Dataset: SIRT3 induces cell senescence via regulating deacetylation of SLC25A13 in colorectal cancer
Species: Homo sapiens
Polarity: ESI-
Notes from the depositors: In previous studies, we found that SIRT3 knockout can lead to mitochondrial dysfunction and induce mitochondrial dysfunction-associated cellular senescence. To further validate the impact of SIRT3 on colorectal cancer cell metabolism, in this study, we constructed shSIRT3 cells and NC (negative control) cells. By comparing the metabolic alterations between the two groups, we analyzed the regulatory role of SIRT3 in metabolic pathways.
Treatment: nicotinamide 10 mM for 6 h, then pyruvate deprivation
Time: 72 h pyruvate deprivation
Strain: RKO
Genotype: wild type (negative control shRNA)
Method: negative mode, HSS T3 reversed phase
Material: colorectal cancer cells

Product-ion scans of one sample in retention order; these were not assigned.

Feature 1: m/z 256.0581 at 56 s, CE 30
256.058:100 119.033:47 59.012:26 101.023:23 100.039:19 78.957:15 136.916:14 89.022:8 124.005:7 220.082:5 166.016:3 71.012:3 198.917:3 160.059:2 92.926:2 142.049:2 233.968:2 83.012:2

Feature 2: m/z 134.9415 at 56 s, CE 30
75.007:100 96.968:22 72.991:10 117.017:8 59.012:7 78.957:4 76.010:2

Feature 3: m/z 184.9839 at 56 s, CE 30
96.968:100 78.957:74 184.984:20 166.973:3

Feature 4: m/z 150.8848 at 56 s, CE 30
92.926:100

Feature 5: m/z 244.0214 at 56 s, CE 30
152.994:100 124.006:60 146.044:51 171.004:45 78.957:34 119.033:25 101.022:23 168.026:22 96.968:16 59.012:14 89.023:12 209.065:9 128.033:6 102.054:6 176.908:5 71.012:3

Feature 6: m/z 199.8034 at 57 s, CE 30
199.803:100 162.837:65 164.834:59 78.957:2 140.010:2

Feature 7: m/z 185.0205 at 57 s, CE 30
96.968:100 78.957:66 166.973:3

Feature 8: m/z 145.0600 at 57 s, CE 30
102.054:100 128.033:54 145.060:2

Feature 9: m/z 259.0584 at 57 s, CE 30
96.968:100 78.957:45 138.978:9 223.830:6 199.000:5 221.833:3 241.010:3 168.989:3

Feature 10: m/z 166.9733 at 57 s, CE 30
78.957:100 100.039:4 132.866:2

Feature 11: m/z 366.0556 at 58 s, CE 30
87.007:100 144.966:56 170.044:23 308.097:16 92.926:7 98.059:6 119.033:5 74.960:4 228.003:4 366.053:4 290.087:3 348.046:3 234.868:2 88.010:2 101.022:2

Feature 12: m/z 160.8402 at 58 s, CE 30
160.840:100 132.028:1 88.039:1 92.926:1 143.052:1 117.073:1 74.023:1

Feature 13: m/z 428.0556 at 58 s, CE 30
87.007:100 206.966:25 170.044:24 78.957:20 308.097:20 96.968:11 278.857:5 119.033:5 98.059:5 201.966:5 256.961:3 290.086:3 368.004:3 158.923:3 101.023:2 94.923:2 304.033:2

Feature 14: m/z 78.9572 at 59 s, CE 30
78.957:100 78.917:1

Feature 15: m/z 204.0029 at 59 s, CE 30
146.044:100 128.033:22 168.026:18 186.076:18 74.023:16 166.831:15 186.058:14 102.054:13 88.039:10 142.050:8 129.037:8 186.039:8 142.068:7 160.096:4 147.047:4 160.079:4 131.044:4 89.042:3 169.031:3 75.026:3 204.003:3 145.060:3 174.058:3 111.007:3

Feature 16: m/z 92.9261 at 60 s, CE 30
92.926:100 67.504:9 67.507:2

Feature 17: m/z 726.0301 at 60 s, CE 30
628.054:100 401.996:22 78.957:19 198.916:14 629.057:14 424.975:13 240.927:13 444.006:11 606.072:10 282.037:9 312.948:7 585.049:7 300.948:6 495.017:6 96.968:5 216.927:5 384.983:5 300.048:4 158.924:4 272.956:3 381.970:3 180.906:3 402.995:3 323.029:2 383.984:2

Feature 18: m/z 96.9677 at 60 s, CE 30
78.957:100 96.968:19

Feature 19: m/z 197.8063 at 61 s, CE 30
197.806:100 162.837:91 160.840:34 78.957:11 124.999:6

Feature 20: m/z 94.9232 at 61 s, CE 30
94.923:100 69.953:1

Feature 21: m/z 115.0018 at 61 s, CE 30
71.012:100 74.023:28 115.002:10 72.044:5 88.039:3 72.015:3 98.023:2

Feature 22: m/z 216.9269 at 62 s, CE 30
96.968:100 78.957:34 198.916:14 96.920:5

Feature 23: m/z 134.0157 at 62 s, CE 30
116.005:100 134.016:35 72.015:32 96.968:32 117.006:23 71.012:19 73.994:7 115.002:6 72.991:6 92.023:5 78.957:5 90.026:4 75.007:2

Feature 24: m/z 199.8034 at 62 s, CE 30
199.803:100 162.837:62 164.834:58

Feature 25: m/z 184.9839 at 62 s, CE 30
96.968:100 78.957:72 184.984:19 166.973:2

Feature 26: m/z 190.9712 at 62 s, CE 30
133.012:100 115.002:20 134.016:4 71.012:3

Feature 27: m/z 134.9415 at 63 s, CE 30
96.968:100 117.006:55 71.012:18 115.002:17 78.957:17 75.007:14 92.023:10 73.016:9 99.924:4 118.009:3 89.022:3 91.027:3

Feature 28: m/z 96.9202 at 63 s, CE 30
78.957:100

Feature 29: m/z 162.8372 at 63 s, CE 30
162.837:100 105.017:14 94.923:1

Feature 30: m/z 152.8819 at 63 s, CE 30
94.923:100 92.926:50 78.957:18 96.968:3

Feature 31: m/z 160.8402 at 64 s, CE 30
160.840:100 92.926:1 73.028:1 78.957:1

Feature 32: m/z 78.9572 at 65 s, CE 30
78.957:100 67.511:2

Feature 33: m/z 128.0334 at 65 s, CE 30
128.033:100 85.028:10 101.023:5 82.028:2 84.044:1

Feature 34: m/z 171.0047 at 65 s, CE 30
78.957:100 171.005:25 96.968:25

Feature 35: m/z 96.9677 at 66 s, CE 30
78.957:100 96.968:19

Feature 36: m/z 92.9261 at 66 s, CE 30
92.926:100 68.366:4 54.049:1 77.896:1

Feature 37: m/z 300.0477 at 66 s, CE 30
96.968:100 78.957:86 300.047:32 199.000:16 138.978:7 243.061:3 282.037:3 153.028:2 260.891:2 78.917:2

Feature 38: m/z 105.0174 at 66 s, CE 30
105.017:100 72.991:43 75.007:37 59.012:17

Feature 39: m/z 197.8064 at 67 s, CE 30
197.806:100 162.837:85 160.840:33 78.957:5

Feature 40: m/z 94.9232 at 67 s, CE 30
94.923:100 69.309:2 67.028:1

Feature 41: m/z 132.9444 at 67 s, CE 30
115.002:100 71.012:42 96.968:13 72.991:10 89.023:8 116.005:5

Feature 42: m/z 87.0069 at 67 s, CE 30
87.007:100 69.707:6 59.012:4 79.970:2 54.515:2 61.288:2 66.574:2

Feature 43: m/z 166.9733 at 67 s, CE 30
78.957:100 132.866:3 166.973:3

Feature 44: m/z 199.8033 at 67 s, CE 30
199.803:100 162.837:56 164.834:55

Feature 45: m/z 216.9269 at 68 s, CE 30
96.968:100 78.957:34 198.916:13 96.920:5

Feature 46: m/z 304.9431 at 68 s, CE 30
143.044:100 128.033:62 272.088:38 184.984:38 254.077:28 160.006:25 78.957:23 206.966:23 210.087:22 179.044:21 96.968:17 74.023:16 99.054:14 146.044:9 177.032:9 167.044:9 288.065:8 153.065:8 86.023:7 141.065:5 242.077:5 198.917:4 145.060:4 185.055:4 58.028:4 181.060:4 197.056:3 87.054:3

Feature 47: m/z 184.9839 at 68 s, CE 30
96.968:100 78.957:69 184.984:20 166.973:3

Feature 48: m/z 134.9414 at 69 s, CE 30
96.968:100 78.957:21 92.024:20 117.006:19 75.007:12 70.046:5 71.012:4 115.002:4 73.016:3 70.042:3 87.007:3

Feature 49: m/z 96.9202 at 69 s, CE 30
78.957:100

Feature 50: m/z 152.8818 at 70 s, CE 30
94.923:100 92.926:48 78.957:15 96.968:2

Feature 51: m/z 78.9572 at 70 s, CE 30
78.957:100 78.917:2
